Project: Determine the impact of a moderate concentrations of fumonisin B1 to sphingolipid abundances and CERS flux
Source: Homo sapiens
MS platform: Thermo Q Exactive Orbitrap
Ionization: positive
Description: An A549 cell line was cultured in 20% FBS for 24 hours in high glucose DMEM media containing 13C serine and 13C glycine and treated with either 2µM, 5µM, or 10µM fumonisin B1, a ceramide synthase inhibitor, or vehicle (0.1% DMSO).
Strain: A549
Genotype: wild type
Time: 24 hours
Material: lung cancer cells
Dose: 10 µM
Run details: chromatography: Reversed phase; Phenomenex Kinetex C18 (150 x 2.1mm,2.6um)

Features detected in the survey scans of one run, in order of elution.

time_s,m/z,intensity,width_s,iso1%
662,716.523,1.4e6,7,40
662,791.307,7.4e5,5,35
662,891.302,4.6e5,4,-
662,869.554,3.5e5,6,-
662,796.552,2.9e5,8,-
662,736.528,2.7e5,6,-
662,1138.757,2.6e5,2,-
662,1656.112,2.4e5,5,-
662,740.296,1.8e5,4,-
663,341.305,1.0e6,6,-
663,925.521,8.6e5,7,47
663,1677.106,7.0e5,8,-
663,1799.118,6.4e5,5,-
663,607.566,5.7e5,5,-
663,1579.082,3.8e5,5,130
663,447.347,3.6e5,5,-
663,1641.099,3.6e5,6,112
663,833.574,2.6e5,8,-
663,796.262,2.1e5,3,-
663,836.544,1.4e6,5,-
663,654.259,9.7e5,4,-
663,1699.101,9.2e5,4,118
663,692.334,8.9e5,4,28
663,1675.097,6.4e5,8,-
663,1696.165,6.1e5,4,82
663,790.313,4.9e5,4,-
663,861.536,4.0e5,4,-
663,1723.096,3.0e5,4,-
663,857.575,2.8e5,8,-
663,559.494,2.8e5,19,-
663,561.561,2.7e5,4,-
663,383.331,2.6e5,3,-
663,664.458,2.4e5,10,-
664,792.579,1.1e6,4,47
664,1724.098,5.9e5,5,114
664,334.186,2.7e5,7,-
664,708.554,9.5e5,6,56
664,619.560,3.3e5,4,-
664,772.302,3.3e5,4,-
664,1577.071,2.3e5,4,-
